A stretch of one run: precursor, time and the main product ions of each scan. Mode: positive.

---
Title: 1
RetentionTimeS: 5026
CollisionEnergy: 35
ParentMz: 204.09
peaks:
  95.912: 16
  113.996: 58
  126.031: 20
  127.113: 4
  137.990: 23
  143.980: 19
  150.021: 8
  155.958: 22
  161.842: 5
  167.980: 100
  186.102: 29

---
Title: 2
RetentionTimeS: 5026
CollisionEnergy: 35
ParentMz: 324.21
peaks:
  212.125: 3
  268.180: 100

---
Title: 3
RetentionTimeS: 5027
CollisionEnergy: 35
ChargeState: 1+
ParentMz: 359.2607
peaks:
  166.204: 2
  217.088: 3
  219.030: 3
  247.151: 3
  251.246: 27
  265.285: 11
  299.110: 4
  328.094: 2
  341.235: 100
  341.892: 3

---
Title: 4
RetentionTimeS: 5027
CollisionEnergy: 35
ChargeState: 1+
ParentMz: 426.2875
peaks:
  242.110: 4
  247.242: 6
  263.260: 6
  326.147: 4
  328.100: 6
  332.217: 8
  335.820: 22
  339.222: 12
  363.116: 5
  382.273: 15
  384.455: 5
  385.165: 5
  390.000: 15
  390.773: 9
  395.193: 6
  396.376: 10
  408.227: 100
  411.161: 28

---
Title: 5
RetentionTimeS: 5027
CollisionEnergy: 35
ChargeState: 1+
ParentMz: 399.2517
peaks:
  227.189: 9
  241.185: 7
  255.219: 12
  269.192: 16
  277.228: 10
  283.308: 11
  285.158: 6
  297.239: 23
  299.293: 9
  311.295: 59
  313.220: 11
  325.316: 9
  327.229: 9
  337.225: 7
  353.298: 14
  363.426: 10
  380.708: 15
  381.375: 100

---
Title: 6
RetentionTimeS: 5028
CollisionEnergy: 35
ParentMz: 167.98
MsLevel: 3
peaks:
  97.985: 10
  109.976: 64
  121.909: 23
  124.872: 5
  125.939: 100
  126.988: 15
  138.064: 36
  149.885: 96

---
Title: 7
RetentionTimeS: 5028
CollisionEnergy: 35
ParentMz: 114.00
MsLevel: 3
peaks:
  95.893: 100

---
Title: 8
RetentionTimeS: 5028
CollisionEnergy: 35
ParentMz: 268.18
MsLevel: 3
peaks:
  184.028: 2
  212.111: 100
  252.159: 6

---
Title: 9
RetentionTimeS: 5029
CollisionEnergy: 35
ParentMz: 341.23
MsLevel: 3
peaks:
  109.109: 4
  120.960: 3
  125.085: 6
  135.241: 6
  136.948: 3
  149.071: 21
  160.943: 3
  163.105: 15
  177.149: 4
  233.332: 23
  245.164: 2
  249.274: 7
  251.231: 20
  277.381: 6
  295.400: 5
  323.350: 100

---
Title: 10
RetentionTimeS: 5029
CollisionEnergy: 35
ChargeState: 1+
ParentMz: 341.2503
peaks:
  135.073: 3
  149.138: 3
  203.079: 2
  217.085: 4
  231.186: 2
  247.252: 4
  305.332: 2
  323.270: 100

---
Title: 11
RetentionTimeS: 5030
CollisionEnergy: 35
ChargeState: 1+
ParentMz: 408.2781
peaks:
  135.010: 4
  169.099: 8
  190.142: 5
  241.114: 7
  246.058: 7
  261.229: 11
  298.814: 12
  318.375: 12
  323.208: 10
  341.288: 35
  359.085: 21
  362.414: 15
  364.174: 4
  368.757: 42
  390.355: 100
  391.192: 16
  392.133: 12
  399.283: 22

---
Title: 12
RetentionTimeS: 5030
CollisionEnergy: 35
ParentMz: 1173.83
peaks:
  1004.491: 52
  1040.996: 45
  1156.166: 100
  1162.728: 55

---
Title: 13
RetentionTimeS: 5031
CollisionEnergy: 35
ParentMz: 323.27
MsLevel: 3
peaks:
  107.031: 9
  121.065: 10
  135.082: 15
  149.260: 9
  165.021: 8
  166.903: 7
  169.097: 28
  183.007: 25
  211.142: 8
  223.147: 8
  225.268: 7
  245.246: 25
  247.290: 27
  267.267: 11
  277.463: 7
  281.723: 7
  295.294: 10
  305.277: 100

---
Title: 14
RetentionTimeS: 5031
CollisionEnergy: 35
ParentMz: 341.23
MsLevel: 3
peaks:
  107.102: 3
  134.821: 5
  160.764: 3
  169.060: 4
  171.141: 22
  227.300: 11
  229.092: 6
  233.318: 24
  247.240: 8
  251.355: 21
  285.442: 8
  295.501: 4
  301.116: 3
  312.483: 5
  313.391: 10
  314.297: 3
  321.306: 4
  323.278: 100

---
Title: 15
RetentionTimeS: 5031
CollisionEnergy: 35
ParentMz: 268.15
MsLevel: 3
peaks:
  212.083: 100
  252.135: 6

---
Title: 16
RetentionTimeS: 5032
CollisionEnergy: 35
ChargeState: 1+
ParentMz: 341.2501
peaks:
  120.988: 3
  135.119: 4
  149.108: 3
  217.249: 4
  245.156: 2
  247.254: 8
  299.254: 3
  323.331: 100

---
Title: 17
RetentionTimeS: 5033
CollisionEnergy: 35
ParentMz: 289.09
peaks:
  108.898: 4
  126.998: 70
  144.819: 5
  187.174: 4
  199.038: 4
  207.202: 4
  211.043: 3
  223.030: 13
  225.216: 8
  229.146: 8
  241.052: 3
  243.211: 5
  246.101: 8
  253.050: 34
  259.142: 7
  262.156: 4
  270.997: 100
  271.801: 7

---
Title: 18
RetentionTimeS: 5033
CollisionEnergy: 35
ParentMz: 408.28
peaks:
  189.130: 7
  202.771: 9
  225.101: 8
  263.229: 11
  269.308: 6
  273.222: 9
  283.198: 10
  304.962: 8
  323.253: 35
  324.322: 18
  341.419: 49
  354.947: 8
  355.737: 7
  363.298: 7
  373.106: 20
  380.250: 9
  390.329: 100
  391.252: 20

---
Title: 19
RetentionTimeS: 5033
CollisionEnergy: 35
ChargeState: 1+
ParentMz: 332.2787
peaks:
  120.987: 17
  154.949: 16
  162.186: 19
  177.187: 14
  188.911: 13
  208.902: 25
  213.264: 21
  223.276: 27
  232.997: 17
  242.095: 40
  243.072: 15
  276.875: 18
  279.344: 100
  296.122: 46
  297.165: 70
  302.231: 16
  313.950: 89
  315.030: 56

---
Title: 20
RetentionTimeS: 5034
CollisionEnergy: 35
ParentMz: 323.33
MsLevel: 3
peaks:
  104.960: 6
  149.046: 8
  163.129: 11
  169.000: 17
  179.093: 6
  181.338: 8
  183.113: 35
  197.154: 21
  207.420: 7
  210.972: 6
  227.138: 6
  241.497: 7
  245.175: 23
  247.248: 21
  277.309: 8
  287.240: 19
  295.278: 8
  305.302: 100

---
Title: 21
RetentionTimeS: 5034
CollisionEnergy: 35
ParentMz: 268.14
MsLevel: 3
peaks:
  212.070: 100
  252.091: 5

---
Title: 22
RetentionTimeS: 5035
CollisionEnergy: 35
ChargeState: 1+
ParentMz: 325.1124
peaks:
  127.114: 4
  144.855: 6
  162.878: 5
  213.177: 3
  216.986: 5
  253.124: 11
  258.811: 17
  265.178: 4
  268.181: 89
  269.256: 70
  270.953: 20
  279.329: 5
  281.179: 3
  288.891: 100
  306.997: 17

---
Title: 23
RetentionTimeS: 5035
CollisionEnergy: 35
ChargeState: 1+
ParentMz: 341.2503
peaks:
  121.022: 4
  217.088: 3
  247.196: 5
  299.307: 2
  305.256: 3
  323.275: 100

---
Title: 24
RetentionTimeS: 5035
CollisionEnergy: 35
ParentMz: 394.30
peaks:
  135.078: 8
  229.151: 8
  246.133: 11
  254.194: 19
  259.065: 12
  271.194: 10
  299.345: 9
  319.013: 17
  323.292: 16
  334.312: 8
  348.267: 13
  358.124: 38
  358.804: 16
  362.790: 8
  366.181: 7
  376.231: 100
  377.231: 24
  378.070: 10

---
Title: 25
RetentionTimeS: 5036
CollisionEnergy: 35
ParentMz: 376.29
peaks:
  156.986: 8
  174.985: 15
  193.185: 11
  197.037: 8
  199.141: 10
  204.982: 9
  282.166: 18
  286.220: 9
  311.972: 12
  322.715: 9
  326.949: 12
  331.206: 17
  340.161: 17
  341.313: 100
  345.105: 11
  348.043: 30
  358.146: 61
  359.078: 68

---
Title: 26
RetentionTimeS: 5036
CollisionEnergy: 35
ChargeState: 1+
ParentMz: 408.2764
peaks:
  132.988: 12
  201.250: 23
  203.189: 32
  265.199: 27
  271.305: 13
  278.120: 13
  279.263: 13
  291.200: 11
  308.245: 12
  313.387: 12
  318.687: 20
  352.330: 24
  356.781: 29
  359.135: 45
  372.812: 49
  381.377: 18
  390.106: 100
  391.144: 53

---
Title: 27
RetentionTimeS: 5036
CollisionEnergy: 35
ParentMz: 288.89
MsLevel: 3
peaks:
  117.005: 66
  127.001: 25
  140.870: 6
  163.092: 24
  175.114: 23
  177.150: 15
  197.122: 11
  205.236: 12
  207.159: 14
  211.075: 100
  240.755: 9
  252.800: 79
  261.176: 13
  270.915: 38
  272.140: 41

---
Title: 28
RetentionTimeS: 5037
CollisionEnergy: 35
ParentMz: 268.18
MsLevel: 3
peaks:
  212.063: 100
  252.154: 7

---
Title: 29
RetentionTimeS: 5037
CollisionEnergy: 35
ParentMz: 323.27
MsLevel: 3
peaks:
  133.048: 8
  156.964: 9
  169.019: 22
  183.087: 36
  195.075: 13
  197.065: 22
  203.175: 8
  205.057: 9
  223.027: 9
  245.279: 18
  247.160: 42
  253.105: 10
  277.223: 14
  281.148: 8
  287.217: 7
  295.308: 9
  305.318: 100
  306.368: 9

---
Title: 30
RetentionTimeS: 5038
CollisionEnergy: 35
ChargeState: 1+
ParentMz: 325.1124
peaks:
  145.030: 3
  162.844: 6
  216.951: 2
  247.133: 3
  253.092: 3
  257.977: 4
  258.943: 6
  268.180: 100
  269.280: 44
  271.090: 12
  288.798: 54
  307.058: 24

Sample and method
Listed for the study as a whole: food metagenome, blank sample
Instrument: LTQ-FT (Thermo Fisher Scientific)
This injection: food: Honey; organism: food metagenome
Title: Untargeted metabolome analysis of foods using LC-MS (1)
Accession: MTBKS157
